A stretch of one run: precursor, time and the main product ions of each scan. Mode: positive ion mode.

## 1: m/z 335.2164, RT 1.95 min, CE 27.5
91.952	8
335.220	999

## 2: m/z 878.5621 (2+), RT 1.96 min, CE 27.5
133.086	999
177.112	408
307.264	601
312.315	401
341.143	395
485.007	405
722.189	516

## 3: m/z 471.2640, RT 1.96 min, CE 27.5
91.948	44
91.954	85
219.175	999
235.090	615
253.102	76
471.270	126

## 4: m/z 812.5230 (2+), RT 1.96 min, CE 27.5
132.603	231
133.086	999
137.476	274
152.809	258
169.052	294
177.112	292
219.275	346
247.228	393
262.988	334
282.188	465
307.266	441
400.945	370
417.454	384
560.785	455
779.188	430

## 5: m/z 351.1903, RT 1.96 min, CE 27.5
52.025	437
91.952	942
150.869	472
158.947	512
166.935	497
235.039	656
307.025	999

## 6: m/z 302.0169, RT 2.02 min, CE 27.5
50.025	101
70.065	196
91.948	136
91.953	173
112.100	999
142.081	129
163.207	142
171.994	162
172.031	147
217.027	161

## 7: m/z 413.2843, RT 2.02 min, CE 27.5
121.149	17
237.107	70
263.264	23
353.028	45
413.289	999

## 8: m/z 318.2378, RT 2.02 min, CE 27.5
82.997	22
88.121	21
169.012	28
176.114	28
258.097	27
291.688	27
318.242	999

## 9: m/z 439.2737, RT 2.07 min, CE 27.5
219.175	999
221.111	290
439.279	104

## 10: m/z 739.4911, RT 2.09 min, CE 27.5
73.079	69
76.005	69
89.060	464
91.949	182
91.955	146
98.963	75
111.043	68
133.086	215
184.962	91
208.952	85
272.175	74
290.103	94
324.397	90
353.225	95
358.186	88
409.259	83
497.254	87
732.573	90
739.501	999

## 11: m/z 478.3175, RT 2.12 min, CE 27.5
56.897	18
91.952	43
97.045	17
104.108	22
132.853	23
136.932	18
149.848	17
321.159	18
335.909	21
338.887	20
433.085	25
478.323	999

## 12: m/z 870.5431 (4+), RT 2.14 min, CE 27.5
247.854	326
265.696	343
288.002	331
309.279	999
452.406	375
676.470	451
936.598	470
1434.146	472
1803.125	548

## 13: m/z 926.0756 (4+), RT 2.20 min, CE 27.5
309.281	999
325.518	490
333.150	430
372.913	423
381.186	474
431.147	395
509.212	514
584.597	543
2003.594	603

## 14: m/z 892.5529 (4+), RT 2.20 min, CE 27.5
244.751	504
307.264	999
309.278	707
431.397	687
777.990	879
787.724	888
1254.164	791
1898.403	967

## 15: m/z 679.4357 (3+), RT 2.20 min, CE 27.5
149.004	40
269.625	50
274.618	53
290.047	49
292.622	51
401.396	51
592.881	68
679.442	999
1537.161	79
1756.779	86

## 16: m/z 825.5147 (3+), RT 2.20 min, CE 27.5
241.254	603
247.834	501
307.261	684
309.280	695
400.359	610
510.147	840
512.180	694
727.501	849
1147.608	999
1299.304	920

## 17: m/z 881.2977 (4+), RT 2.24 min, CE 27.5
309.280	999
312.799	432
422.968	415
457.798	405
1161.056	631
1662.982	582
1693.763	603
1828.190	607

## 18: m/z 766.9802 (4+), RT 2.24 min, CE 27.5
243.672	282
281.249	999
287.149	423
307.263	395
309.279	833
999.075	535
2011.638	518

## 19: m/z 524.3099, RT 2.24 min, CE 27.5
86.097	787
91.949	999
91.955	779
184.074	983
243.113	567
292.751	457
302.800	467
524.308	909

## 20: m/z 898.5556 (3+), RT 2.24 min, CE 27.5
329.308	746
414.581	757
421.020	820
454.692	739
1523.831	999
1810.313	962

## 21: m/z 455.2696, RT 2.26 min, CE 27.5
120.081	234
219.175	999
237.106	189
455.274	94

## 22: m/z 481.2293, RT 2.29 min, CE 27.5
58.981	86
91.952	272
104.107	173
130.114	97
146.982	487
184.074	262
341.057	105
386.037	109
481.236	999

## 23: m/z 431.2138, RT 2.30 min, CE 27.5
91.948	29
91.954	46
95.086	28
146.982	538
285.243	347
387.192	45
431.218	999

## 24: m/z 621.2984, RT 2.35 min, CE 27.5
91.949	239
91.954	395
98.985	379
137.127	194
167.939	181
173.021	258
189.164	478
203.181	264
228.178	185
245.225	223
269.228	999
287.239	804
335.076	199
361.277	933
471.436	224

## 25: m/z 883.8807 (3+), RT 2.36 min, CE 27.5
271.202	394
307.263	999
309.278	573
310.282	434
374.086	446
450.544	401
457.233	604
516.310	575
599.582	395
688.352	417
723.339	422
1668.495	628

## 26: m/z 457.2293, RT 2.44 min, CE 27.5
79.062	35
91.954	120
146.982	485
163.184	42
219.149	41
305.052	37
311.259	324
457.234	999

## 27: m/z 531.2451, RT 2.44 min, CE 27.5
55.049	98
73.884	132
91.952	740
104.108	360
146.982	719
184.074	431
295.831	133
333.155	152
420.700	143
531.252	999

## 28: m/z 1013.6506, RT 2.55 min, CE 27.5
86.097	46
104.107	502
184.074	999
476.315	53
494.326	203
502.330	41
520.341	149

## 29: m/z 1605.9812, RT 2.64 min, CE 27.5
146.982	96
483.250	999
484.254	259
507.250	526
508.252	149
542.323	630
543.328	192
566.324	289
567.328	105

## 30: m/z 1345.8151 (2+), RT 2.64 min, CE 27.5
483.250	999
484.253	94
507.250	557
508.256	85
542.323	891
543.329	121
566.323	555
567.328	101

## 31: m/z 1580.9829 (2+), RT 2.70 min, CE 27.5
483.250	854
542.324	999
1061.659	90

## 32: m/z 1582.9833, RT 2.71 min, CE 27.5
146.982	86
184.074	333
483.250	999
484.253	538
485.257	127
502.332	42
520.341	285
542.324	724
543.327	387
544.336	210

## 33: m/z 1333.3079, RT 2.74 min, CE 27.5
104.107	999
115.851	42
146.982	67
184.075	44
301.853	43
383.269	46
439.218	54
483.249	543
507.248	141
542.324	285

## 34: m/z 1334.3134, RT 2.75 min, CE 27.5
104.107	999
105.111	53
146.982	114
483.250	613
484.251	165
507.250	115
509.263	68
542.324	324
543.324	100

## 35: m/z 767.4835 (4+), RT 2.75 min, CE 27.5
221.139	42
239.150	63
243.123	44
283.177	82
283.264	101
287.150	44
309.280	999
310.283	247
327.202	52
415.258	41
419.227	43
1152.864	46
2004.765	52

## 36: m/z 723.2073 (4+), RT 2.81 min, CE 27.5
221.139	53
239.150	119
283.176	80
283.265	76
294.790	41
309.280	999
310.282	196
379.350	41
489.570	45
821.075	47
881.091	49
1266.903	62
1874.233	58
2118.894	55
2220.368	53

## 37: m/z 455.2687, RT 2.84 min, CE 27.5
85.052	215
90.038	60
120.081	318
146.060	134
152.053	157
163.112	52
175.088	57
189.103	118
203.118	503
235.091	856
236.098	711
237.106	84
343.148	46
399.211	999
455.274	51

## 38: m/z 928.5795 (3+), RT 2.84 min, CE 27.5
221.140	48
283.177	52
309.279	999
310.284	78
327.204	71

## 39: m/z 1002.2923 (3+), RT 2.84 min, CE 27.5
239.150	50
307.264	165
308.269	58
309.279	999
310.284	144
324.571	41
327.202	94
375.205	56
463.253	51
482.326	66
520.345	58
546.356	66
547.355	61
673.209	50

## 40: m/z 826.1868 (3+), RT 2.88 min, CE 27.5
175.097	49
177.113	268
199.097	50
221.139	52
239.150	88
283.176	68
283.264	85
307.264	117
309.280	999
310.282	185
327.203	49
331.177	56
371.228	43
375.204	46
415.255	45
419.226	47
463.257	42

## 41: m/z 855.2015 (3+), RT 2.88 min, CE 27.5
177.113	205
221.139	42
239.149	65
243.124	43
283.175	79
309.279	999
310.283	94
327.202	55
331.175	44
371.229	48
419.230	41

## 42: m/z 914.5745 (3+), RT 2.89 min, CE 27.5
239.149	57
283.176	94
307.264	71
309.279	999
310.283	248
327.202	80
371.231	54
415.256	48
419.230	43
463.258	43

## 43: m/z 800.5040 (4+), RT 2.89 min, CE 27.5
221.139	54
239.149	57
283.177	41
309.279	999
310.283	235
327.202	47
371.228	57

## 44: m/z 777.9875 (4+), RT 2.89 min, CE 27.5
221.139	51
239.150	57
283.177	88
283.264	43
309.279	999
310.283	115
327.202	75
371.231	56
2228.211	49

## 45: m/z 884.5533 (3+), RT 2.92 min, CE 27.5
239.151	46
283.176	56
287.149	45
309.280	999
310.283	147
327.202	63

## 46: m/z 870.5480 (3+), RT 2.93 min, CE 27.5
195.124	45
221.138	43
239.150	69
283.176	95
307.263	87
309.280	999
310.283	219
327.203	52
371.229	59
375.202	45
419.229	44

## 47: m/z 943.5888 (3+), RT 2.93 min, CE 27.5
239.150	43
283.177	54
309.280	999
310.283	140
327.203	52
371.228	58

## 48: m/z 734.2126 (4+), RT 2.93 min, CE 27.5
221.140	51
239.149	45
283.177	60
283.264	72
287.151	47
309.279	999
310.283	215
327.205	65
415.257	51
510.566	41
1040.879	43
2155.869	56
2810.572	50

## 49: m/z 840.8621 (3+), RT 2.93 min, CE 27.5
177.113	208
184.074	82
239.150	70
283.176	79
283.264	62
287.149	50
309.280	999
310.282	145
327.202	49
371.230	48

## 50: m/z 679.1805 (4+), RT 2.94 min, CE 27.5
188.808	105
194.995	105
239.151	149
271.222	153
309.280	999
310.283	130
366.485	150
496.344	232
514.540	143
1400.483	202
2291.726	204

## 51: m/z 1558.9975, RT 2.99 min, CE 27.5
145.397	46
146.982	373
232.373	57
245.847	69
380.773	85
459.250	673
509.264	473
518.324	999
568.336	394
877.427	89

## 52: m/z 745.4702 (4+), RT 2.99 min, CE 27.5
221.139	42
283.175	64
283.263	61
309.279	999
310.283	196

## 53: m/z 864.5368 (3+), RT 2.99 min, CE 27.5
184.074	141
221.140	43
239.150	56
283.178	64
309.280	999
310.283	136
327.204	75
375.206	48
497.347	42

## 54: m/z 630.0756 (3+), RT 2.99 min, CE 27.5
133.086	999
158.007	239
161.844	289
177.113	602
232.989	293
307.265	633
309.279	455
412.435	362
584.304	703
613.770	404
667.480	410
1606.542	475

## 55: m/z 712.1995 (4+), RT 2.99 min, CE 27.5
221.140	92
239.149	86
252.136	43
283.176	103
283.205	42
283.265	101
287.148	47
307.264	134
309.280	999
310.283	211
327.201	80
331.175	48
371.232	55
375.204	49
459.282	61
463.257	53
544.346	68

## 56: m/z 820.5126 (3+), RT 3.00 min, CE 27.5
175.098	41
177.113	190
195.123	43
239.150	62
283.178	92
309.280	999
310.283	170
327.203	46
375.203	46
419.229	42

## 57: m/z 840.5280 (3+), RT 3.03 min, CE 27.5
177.113	190
239.149	57
283.176	54
309.280	999
310.284	115
331.177	43

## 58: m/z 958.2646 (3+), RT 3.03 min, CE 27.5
283.176	57
307.264	126
309.279	999
310.283	143
327.202	43

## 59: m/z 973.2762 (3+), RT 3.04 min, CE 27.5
309.280	999
310.283	236

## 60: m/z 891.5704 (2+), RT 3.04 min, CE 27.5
131.070	120
133.086	892
137.060	82
155.070	64
157.086	57
175.097	59
177.113	322
184.074	69
236.324	50
243.123	50
282.477	54
283.176	56
283.264	507
284.267	159
307.264	999
309.280	215
310.284	63
351.292	60
371.232	57
375.206	85
546.358	72
661.553	53

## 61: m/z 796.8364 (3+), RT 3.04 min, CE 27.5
177.113	166
239.150	78
243.124	55
283.177	77
283.263	87
287.149	49
309.280	999
310.282	180
327.204	67
331.175	44

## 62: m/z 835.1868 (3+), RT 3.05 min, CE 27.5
175.097	46
177.112	179
239.149	48
283.176	64
287.150	40
309.280	999
310.282	164
375.203	41
419.229	40

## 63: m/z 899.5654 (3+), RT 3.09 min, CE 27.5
283.176	45
309.280	999
310.283	143
327.203	46

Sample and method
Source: Mus musculus
Mass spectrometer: Thermo Q Exactive Orbitrap
This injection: medium: linoleic acid-enriched diet; material: blood plasma; treatment: dimethyl fumarate; chromatography: Reversed phase; Thermo Acclaim C30 (150 x 2.1mm,3um); sample source: Plasma; diet: LA
Study: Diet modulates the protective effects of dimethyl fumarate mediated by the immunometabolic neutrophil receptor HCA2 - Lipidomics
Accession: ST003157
